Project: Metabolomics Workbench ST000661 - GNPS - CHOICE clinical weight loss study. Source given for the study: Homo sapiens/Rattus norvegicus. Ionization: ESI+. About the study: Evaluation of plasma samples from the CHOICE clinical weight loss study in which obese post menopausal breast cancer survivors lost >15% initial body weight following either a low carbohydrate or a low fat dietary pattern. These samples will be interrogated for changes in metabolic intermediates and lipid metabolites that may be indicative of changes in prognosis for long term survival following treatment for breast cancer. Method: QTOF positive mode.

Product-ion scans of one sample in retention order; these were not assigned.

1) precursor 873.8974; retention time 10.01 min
MZ <- c(575.4949, 576.4990, 856.7387, 574.4899, 601.5096, 602.5130, 600.5028, 599.4956, 577.5101, 573.4845)
i <- c(100, 87, 78, 65, 53, 48, 45, 28, 25, 23)

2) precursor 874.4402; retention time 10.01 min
MZ <- c(575.4927, 576.4977, 574.4884, 601.5076, 856.7443, 602.5150, 600.5026, 577.5038, 573.4788, 578.5112)
i <- c(100, 76, 63, 53, 52, 50, 48, 43, 21, 16)

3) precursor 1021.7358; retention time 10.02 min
MZ <- c(599.5042, 623.4986, 195.0357, 601.5164, 337.2769, 901.7142, 573.4750, 649.5112, 605.5637, 573.5009)
i <- c(100, 51, 23, 22, 22, 17, 15, 14, 11, 11)

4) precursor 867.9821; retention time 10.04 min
MZ <- c(853.7415, 853.7219, 575.5137, 849.7293, 578.5241, 580.5254, 586.5868, 550.4760, 599.5131, 597.4926)
i <- c(100, 73, 60, 52, 51, 51, 50, 33, 26, 26)

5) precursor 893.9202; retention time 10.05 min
MZ <- c(876.7692, 620.5308, 578.5254, 577.5183, 613.4856, 594.5127, 619.5202, 599.5045, 613.5941, 576.4976)
i <- c(100, 83, 59, 53, 36, 31, 29, 26, 26, 20)

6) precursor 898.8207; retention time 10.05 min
MZ <- c(600.5064, 601.5096, 881.7505, 599.5016, 602.5236, 603.5237, 598.4915, 863.7416, 880.7473, 263.2370)
i <- c(100, 94, 83, 59, 20, 18, 17, 11, 7, 6)

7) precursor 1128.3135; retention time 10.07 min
MZ <- c(1128.3187, 355.0716, 429.0883, 1111.2925, 925.7380, 221.0867, 651.1420, 281.0513, 295.0980, 925.7041)
i <- c(100, 14, 14, 7, 6, 5, 5, 4, 3, 3)

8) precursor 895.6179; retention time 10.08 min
MZ <- c(879.7468, 599.5018, 550.4900, 878.7392, 601.5220, 577.5192, 597.4893, 578.5207, 549.4871, 615.5041)
i <- c(100, 93, 56, 56, 49, 47, 46, 43, 42, 36)

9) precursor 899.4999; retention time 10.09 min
MZ <- c(601.5110, 600.5049, 602.5157, 882.7559, 599.4976, 881.7516, 603.5253, 598.4908, 604.5260, 863.7372)
i <- c(100, 72, 57, 43, 35, 29, 21, 11, 9, 4)

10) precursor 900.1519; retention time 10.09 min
MZ <- c(601.5108, 602.5162, 882.7560, 600.5052, 599.4991, 603.5259, 604.5278, 598.4902, 864.7475, 577.5086)
i <- c(100, 96, 78, 67, 30, 20, 18, 8, 5, 3)

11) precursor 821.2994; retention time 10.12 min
MZ <- c(547.4724, 575.5040, 523.4728, 521.4576, 549.4873, 603.5357, 519.4404, 577.5189, 576.5079, 548.4753)
i <- c(100, 95, 84, 23, 16, 14, 6, 6, 6, 5)

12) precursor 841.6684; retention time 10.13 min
MZ <- c(841.6694, 825.6953, 262.2536, 585.5856, 263.2532, 839.0029, 569.4471, 523.4847, 545.4514, 599.4931)
i <- c(100, 42, 16, 12, 9, 6, 5, 5, 4, 4)
